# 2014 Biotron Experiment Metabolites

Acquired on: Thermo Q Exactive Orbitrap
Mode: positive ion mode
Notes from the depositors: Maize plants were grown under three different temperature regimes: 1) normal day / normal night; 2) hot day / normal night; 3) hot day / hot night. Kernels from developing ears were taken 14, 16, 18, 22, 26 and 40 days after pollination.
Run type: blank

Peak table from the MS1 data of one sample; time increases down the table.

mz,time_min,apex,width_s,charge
383.167,13.46,4.1e4,3,-
269.211,13.47,2.4e5,5,1
89.507,13.47,1.6e5,4,-
72.045,13.48,1.1e5,172,-
97.040,13.48,8.8e4,130,-
112.062,13.48,8.0e4,99,-
177.102,13.48,3.9e4,5,-
165.077,13.48,3.8e4,24,-
114.067,13.48,5.4e4,122,-
362.266,13.50,6.3e4,5,-
123.067,13.50,1.3e5,121,-
292.224,13.50,9.7e4,4,-
100.076,13.50,8.8e4,180,-
506.289,13.50,6.7e4,10,1
270.243,13.51,6.3e4,5,-
231.211,13.51,5.7e4,14,-
167.071,13.52,9.4e4,4,-
267.172,13.52,5.3e4,4,-
159.092,13.54,5.6e4,66,-
112.040,13.54,4.6e4,9,-
134.097,13.55,5.2e4,41,-
162.078,13.55,4.2e4,26,-
412.777,13.56,9.5e4,19,-
89.507,13.57,1.7e5,3,-
201.205,13.57,1.4e5,7,-
125.071,13.58,3.1e5,293,-
396.333,13.58,3.6e4,4,-
335.239,13.58,3.8e4,8,-
83.049,13.59,5.3e4,2,-
172.133,13.59,5.3e4,6,-
81.521,13.60,3.1e5,1,-
83.081,13.60,2.0e5,5,-
215.164,13.60,9.2e4,4,-
127.112,13.60,7.1e4,5,-
480.309,13.61,5.0e4,3,-
227.201,13.61,4.3e4,5,-
89.507,13.62,1.6e5,4,-
121.051,13.62,1.2e5,124,-
126.092,13.62,6.5e4,106,-
165.077,13.62,3.6e4,16,-
